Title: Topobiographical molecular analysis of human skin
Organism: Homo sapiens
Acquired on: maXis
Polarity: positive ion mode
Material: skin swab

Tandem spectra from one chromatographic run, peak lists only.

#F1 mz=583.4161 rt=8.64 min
> 20 %:
579.926 580.428 580.929 581.432
5–20 %:
173.154 214.156 243.176 571.411 571.912 572.418
≤ 5 %:
115.111 185.134 231.198 233.172 272.195 272.697 273.169 289.232 301.221 301.719 330.240 332.214 369.259 572.912

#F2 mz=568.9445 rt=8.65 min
> 20 %:
115.112 117.092 173.154 214.154 231.196 269.719 272.197 298.741
5–20 %:
174.156 175.134 232.197 233.175 241.201 243.177 249.205 251.186 270.220 272.697 289.237 291.217 299.243 301.216 327.760 328.260 330.241 347.278 356.786 405.322

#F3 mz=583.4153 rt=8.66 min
> 20 %:
579.925 580.428 580.929 581.428
5–20 %:
115.111 173.154 185.134 214.157 231.196 243.178 272.197 272.699 301.218 571.409 571.917 572.416
≤ 5 %:
174.158 244.178 289.235 301.717 330.238 359.252 371.241 429.284 485.343 487.329 572.920 573.418

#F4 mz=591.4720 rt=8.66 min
> 20 %:
591.466
5–20 %:
117.092 173.155 231.196 233.177 365.145 369.798 383.320 569.438 579.890 582.950 587.916 588.403 588.914 589.408 589.886
≤ 5 %:
174.164 195.185 232.205 241.201 271.137 310.719 327.764 347.282 523.815 583.453 584.467 588.220

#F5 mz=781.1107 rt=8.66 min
> 20 %:
115.111 133.084 173.156 174.156 175.133 229.065 231.196 231.240 242.057 279.227 289.235 299.234 307.109 349.252 388.279 430.293 493.375 496.378 582.391 591.803 599.854 601.424 677.480 683.860 772.585 773.074 775.699 776.541

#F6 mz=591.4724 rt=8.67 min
> 20 %:
117.086 122.102 231.198 249.065 297.290 299.237 309.717 309.857 313.255 347.279 351.283 365.139 461.830 570.951 579.907 580.427 582.774 582.951 583.449 583.955 587.913 588.407 588.791 588.909 589.398 589.905

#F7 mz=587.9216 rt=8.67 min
> 20 %:
98.865 173.153 193.021 208.917 231.198 277.920 279.240 280.184 298.749 298.935 307.098 309.245 322.105 339.244 347.737 533.460 579.401 579.897 580.399 580.746 580.909 582.956 583.432 583.470 584.316 584.909 585.455 586.377

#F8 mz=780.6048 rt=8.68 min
> 20 %:
107.967 115.111 117.091 173.152 175.135 231.199 233.174 255.231 487.321 543.299 677.468 775.029 777.150
5–20 %:
157.117 176.110 177.132 224.175 227.194 234.188 298.745 322.212 331.182 343.767 361.926 366.133 495.859 777.536 777.621

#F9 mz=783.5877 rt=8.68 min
> 20 %:
173.152 780.593 781.096 781.592
5–20 %:
115.110 117.091 173.115 173.185 175.131 214.159 233.176 255.232 264.160 291.220 299.746 357.289 365.139 408.311 424.334 439.835 598.461 617.482 741.477 772.032 772.076 772.573 775.658 780.517

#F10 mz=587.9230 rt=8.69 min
> 20 %:
115.939 117.093 211.135 223.143 231.199 247.053 280.176 291.213 295.228 308.109 357.285 377.244 501.253 551.462 576.443 577.373 579.397 579.903 580.104 581.009 581.088 582.102 582.385 582.944 583.453 583.897 584.408 586.100

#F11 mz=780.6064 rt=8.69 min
> 20 %:
101.088 115.109 116.079 117.091 159.144 173.154 231.195 233.175 234.179 259.121 265.134 327.753 328.261 337.108 347.289 365.134 370.268 383.405 387.277 395.817 429.272 502.393 582.407 628.423 772.575 775.405 775.553 778.525

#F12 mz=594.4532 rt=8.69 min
> 20 %:
583.451 591.461 591.962 592.463 594.447
5–20 %:
159.142 173.156 174.160 228.208 231.197 243.174 295.220 311.132 337.101 349.251 365.791 369.007 399.381 507.857 558.511 568.935 569.428 578.510 583.956 588.443 590.392 590.879 591.393

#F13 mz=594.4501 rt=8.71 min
> 20 %:
591.464 591.965 592.466 594.445
5–20 %:
115.111 173.153 189.130 243.953 289.238 380.305 477.296 481.383 559.461 567.939 568.942 582.951 583.458 584.013 590.404 590.889 591.387 591.891 592.904 592.935
≤ 5 %:
180.137 233.173 263.221 270.738

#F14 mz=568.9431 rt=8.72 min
> 20 %:
115.112 173.154 231.196 243.176 269.719 298.742 568.935
5–20 %:
117.091 174.154 175.133 214.157 232.198 233.176 241.199 270.221 272.195 272.699 289.239 291.216 299.242 301.216 327.761 328.262 330.240 347.281 356.783
≤ 5 %:
414.825 429.281

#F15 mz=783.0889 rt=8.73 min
> 20 %:
780.592 781.097
5–20 %:
115.112 117.091 173.154 174.156 175.132 177.124 227.200 231.194 233.175 289.236 365.141 369.252 407.295 772.081
≤ 5 %:
215.173 269.718 298.740 301.218 309.235 349.267 492.033 679.477 761.852 772.581 780.775 780.823

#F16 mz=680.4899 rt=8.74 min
> 20 %:
327.077 365.137 383.142 439.200 495.266 663.451 664.459
5–20 %:
123.944 151.146 173.151 215.147 231.208 233.176 236.151 251.049 301.225 322.909 337.101 366.139 367.141 384.146 440.205 441.222 496.269 527.864 607.402 608.404 665.459

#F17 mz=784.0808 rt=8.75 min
> 20 %:
173.157 780.591 781.095 781.593 782.096 784.070
5–20 %:
115.110 117.090 174.163 175.133 227.199 233.178 238.181 269.242 308.248 318.164 333.901 349.255 365.138 366.146 369.263 487.337 504.365 679.443 772.586 773.090 780.504 780.685

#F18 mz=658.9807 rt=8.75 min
> 20 %:
656.496 656.995
5–20 %:
115.075 117.091 157.123 192.939 213.145 271.069 310.291 337.101 350.263 374.158 385.366 386.800 404.944 424.998 436.834 453.842 481.358 487.330 495.264 551.329 559.269 591.383 648.972 649.467 650.458 653.703

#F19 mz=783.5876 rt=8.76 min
> 20 %:
780.594 781.098 781.595 783.576
5–20 %:
115.111 117.090 173.154 175.136 231.194 365.139 773.078
≤ 5 %:
118.097 192.144 233.172 261.206 291.219 298.754 366.144 372.239 772.081 772.586 774.553 776.126 780.490 780.836 780.994 781.217 781.461

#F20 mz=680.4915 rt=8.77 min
> 20 %:
327.079 337.105 365.137 383.142 439.203 663.453 664.459 665.455
5–20 %:
199.180 227.201 251.045 255.229 287.180 298.749 308.110 311.168 327.883 328.082 340.267 366.143 384.144 440.208 495.263 496.271 559.885 607.390 608.399 677.484

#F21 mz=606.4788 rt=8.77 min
> 20 %:
115.078 115.111 139.917 141.122 157.124 173.155 175.132 203.167 231.198 247.206 255.159 269.728 283.272 289.259 311.220 330.246 337.104 366.130 371.234 389.248 427.329 465.388 567.769 580.952 597.959 598.457 598.957 600.439

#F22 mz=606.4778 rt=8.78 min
> 20 %:
117.091 173.152 231.196 233.173 597.951 598.966
5–20 %:
113.060 227.201 228.205 272.193 298.737 301.215 329.235 330.741 406.318 463.370 540.426 568.005 568.939 595.029 595.112 598.463 598.534 600.944 603.390 603.927 604.431

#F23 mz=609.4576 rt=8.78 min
> 20 %:
173.154 597.953 598.459 600.940 606.470 606.971 607.471
5–20 %:
117.091 174.159 176.141 185.132 214.160 231.201 232.202 233.180 243.172 269.718 289.237 299.747 337.098 357.297 366.297 389.258 428.313 598.965 599.098 599.449 600.433

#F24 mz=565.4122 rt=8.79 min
> 20 %:
485.380 562.422 562.926 563.427 565.404
5–20 %:
115.112 141.119 159.132 173.154 186.118 214.154 231.197 241.204 252.179 269.722 270.222 284.290 289.239 311.262 337.104 425.892 486.378 501.089 539.913 544.373 544.886 553.905 562.862

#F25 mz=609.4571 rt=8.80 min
> 20 %:
598.458 606.469 606.971 607.469
5–20 %:
115.111 117.092 173.154 175.135 231.195 233.175 243.180 269.718 272.196 289.237 298.742 299.242 327.763 597.952 598.956 600.433 600.934
≤ 5 %:
116.120 174.157 234.180 270.217 295.228 356.785 599.456

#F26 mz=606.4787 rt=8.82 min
> 20 %:
606.470
5–20 %:
173.154 597.953 598.456 598.959
≤ 5 %:
115.112 116.115 117.092 174.157 175.133 231.196 232.194 233.173 269.720 270.223 272.199 289.238 298.744 311.224 327.765 328.267 347.279 356.783 429.278 599.457 600.432 600.939 601.430

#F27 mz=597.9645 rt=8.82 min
> 20 %:
115.113 117.092 173.153 175.133 231.196 233.176 269.722 298.741 299.245 327.758 597.961
5–20 %:
214.153 232.193 243.175 261.205 270.223 273.194 289.240 291.215 307.744 309.241 328.267 347.276 359.759 386.302 405.328 463.366 584.999

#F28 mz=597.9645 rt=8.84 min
> 20 %:
115.112 117.091 173.154 231.195 233.173 269.721 298.740
5–20 %:
116.116 141.112 159.136 174.156 175.134 214.155 241.197 243.174 270.223 272.196 289.236 291.214 299.241 301.219 327.762 330.241 347.278 356.779 385.805 405.323 429.283

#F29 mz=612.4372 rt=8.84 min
> 20 %:
608.946 609.448 609.949 610.449
5–20 %:
115.110 173.153 214.155 243.177 423.364 600.436 600.934 601.438
≤ 5 %:
117.091 174.156 185.136 231.195 255.156 272.195 301.216 311.222 330.237 371.243 424.368 529.412 601.934 610.109

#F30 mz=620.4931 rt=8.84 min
> 20 %:
115.115 117.088 173.155 249.211 353.257 616.928 617.450 617.939 618.445
5–20 %:
189.051 231.193 277.178 277.224 310.204 327.757 367.249 385.808 425.174 471.356 483.222 539.899 571.403 583.481 598.478 601.477 611.992 612.297 618.620

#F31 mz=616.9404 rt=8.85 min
> 20 %:
335.221 616.935
5–20 %:
112.088 173.153 175.169 233.173 247.052 249.217 279.158 280.185 309.208 309.280 342.258 343.915 368.252 390.233 445.251 512.331 578.526 608.421 608.928 609.423 611.952 612.449 612.484 612.925 613.422 613.459

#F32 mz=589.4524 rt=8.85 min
> 20 %:
115.112 117.093 173.153 174.156 175.133 231.195 233.175 291.216 349.257
5–20 %:
115.075 116.078 159.138 176.138 204.158 215.164 234.179 262.201 289.235 337.103 365.136 408.309 465.351 483.362 523.382 586.430 586.914 587.330 587.446

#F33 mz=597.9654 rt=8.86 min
> 20 %:
115.112 173.153 231.196 233.175 269.719 272.198 298.741 327.762
5–20 %:
117.092 174.156 175.133 214.156 234.177 241.200 243.176 251.185 270.223 289.238 291.218 299.241 301.218 347.279 356.782 385.801 405.325 406.322 407.303 485.332

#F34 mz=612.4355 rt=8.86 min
> 20 %:
608.947 609.448 609.950 612.427
5–20 %:
115.113 173.153 214.156 600.431 600.935 601.439 610.450
≤ 5 %:
117.091 174.156 231.196 243.177 244.182 272.197 301.219 301.720 311.221 330.246 359.262 371.243 423.363 429.281 529.403 543.385 601.932

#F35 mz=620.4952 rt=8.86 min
> 20 %:
115.075 115.112 173.153 611.966 612.475 616.929 617.437 617.931 618.384 618.447 618.939
5–20 %:
116.119 176.131 189.146 194.147 204.157 212.762 269.718 270.947 276.701 309.200 326.952 341.794 357.793 367.230 383.161 468.133 610.924

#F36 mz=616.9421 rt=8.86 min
> 20 %:
608.419 616.934
5–20 %:
86.876 115.112 116.119 117.090 125.935 173.152 189.007 251.165 310.207 378.868 407.231 411.374 425.797 568.437 582.909 597.933 599.962 606.755 608.918 609.424 611.967 612.466 613.432 613.928 614.494 615.442

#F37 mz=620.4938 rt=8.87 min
> 20 %:
115.114 117.090 173.155 611.974 612.472 616.931 617.435 617.935 618.430
5–20 %:
214.156 231.196 272.707 310.209 341.757 365.285 576.370 598.451 608.425 608.909 609.425 612.972 618.919

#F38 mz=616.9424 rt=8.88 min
> 20 %:
107.967 115.110 116.114 133.086 173.152 174.163 210.974 249.054 251.167 295.223 347.222 428.826 445.259 608.417 609.926 611.917 611.969 612.462 612.922 613.433 613.491 614.423 615.330

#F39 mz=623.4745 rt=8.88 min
> 20 %:
619.918 620.486 620.986 621.485
5–20 %:
81.869 107.971 115.111 117.094 173.153 231.193 232.202 243.174 289.235 347.267 392.872 481.885 597.944 598.458 598.941 611.965 612.467 612.976 618.965 619.135 619.777 620.356 620.422 620.912

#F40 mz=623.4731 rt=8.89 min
> 20 %:
173.151 619.906 620.481 620.985 621.487
5–20 %:
115.114 117.094 131.093 177.106 177.158 231.195 332.830 335.913 337.111 371.816 439.334 591.440 598.455 598.964 600.437 601.935 612.477 612.979 615.927 619.424 620.412 620.919 621.109

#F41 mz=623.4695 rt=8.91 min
> 20 %:
612.474 620.410 620.482 620.985 621.489
5–20 %:
117.090 135.040 173.154 266.849 272.196 293.235 298.735 299.244 299.733 362.899 392.900 441.847 443.340 540.929 597.947 597.964 611.976 612.971 614.453 618.134 619.109 619.912 620.918

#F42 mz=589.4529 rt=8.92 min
> 20 %:
115.110 117.092 173.153 175.133 231.195 233.173 234.178 289.235 291.218 349.258 586.909
5–20 %:
116.082 174.153 176.136 231.164 232.200 272.198 290.240 299.230 347.280 378.273 407.297 408.303 425.325 465.352 523.392 524.396 542.424

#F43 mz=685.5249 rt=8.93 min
> 20 %:
115.078 115.115 117.090 157.122 227.140 262.209 270.228 272.698 272.931 277.923 301.204 366.328 378.284 388.237 601.390 611.415 611.919 612.446 612.941 677.015 678.014 679.464 682.001 682.125 682.468 682.829 682.981 683.486

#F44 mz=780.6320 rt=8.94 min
> 20 %:
108.085 115.112 116.113 117.090 118.096 157.127 173.155 174.155 175.136 202.120 223.880 227.202 233.169 234.173 255.232 291.037 311.203 329.733 337.101 365.138 401.291 429.286 700.543 775.071 778.382

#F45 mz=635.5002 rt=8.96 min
> 20 %:
115.112 117.093 123.942 131.071 143.072 167.071 175.132 199.131 203.170 231.201 235.184 241.194 242.174 267.158 269.219 269.715 270.705 365.153 427.300 525.386 626.976 627.480 627.980 628.035 630.569 632.768 633.134 633.493

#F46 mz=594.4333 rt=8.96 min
> 20 %:
173.155 269.724 591.443 591.944 592.449
5–20 %:
115.112 117.091 125.002 185.135 203.167 231.195 232.196 279.227 289.237 290.230 298.742 299.235 302.849 302.894 327.770 337.106 443.838 444.362 455.287 500.315 573.388 573.899 591.882

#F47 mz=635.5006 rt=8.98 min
> 20 %:
115.113 157.123 173.154 231.189 298.747 626.975 627.478 629.449 629.966
5–20 %:
117.093 120.005 212.188 233.176 241.200 252.924 272.195 299.251 347.290 396.360 415.323 444.349 569.441 596.489 605.736 627.981 630.455 632.467 633.469

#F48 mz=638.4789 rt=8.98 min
> 20 %:
173.152 626.963 635.487 635.991 636.491
5–20 %:
115.112 116.116 187.134 231.194 232.203 234.182 251.192 269.724 291.220 299.239 308.731 327.757 328.755 337.109 365.141 369.256 621.441 627.476 627.973 628.476 629.452 629.955 635.841

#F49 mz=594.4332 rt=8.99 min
> 20 %:
591.445 591.945 592.444
5–20 %:
139.071 147.102 173.151 175.131 193.148 233.175 243.174 244.177 255.157 261.109 263.243 269.715 270.731 311.216 313.201 323.084 328.261 371.230 385.807 459.795 510.019 538.440 540.402 589.421 592.088

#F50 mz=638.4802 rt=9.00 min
> 20 %:
627.477 635.489 635.991 636.492
5–20 %:
115.111 117.090 173.154 231.194 269.722 626.972 627.983 629.452 629.957 630.460
≤ 5 %:
174.159 175.132 185.137 214.158 233.176 241.199 289.238 298.743 327.765 347.283 628.478 635.728 636.226 636.409

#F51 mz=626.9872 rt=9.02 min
> 20 %:
115.110 117.092 173.154 175.134 185.137 231.196 233.174 243.176 269.720 289.240 298.740 327.760 356.772 543.385
5–20 %:
214.157 234.179 241.200 270.217 290.241 291.217 301.212 309.232 327.236 330.240 347.277 405.312 463.364 624.796
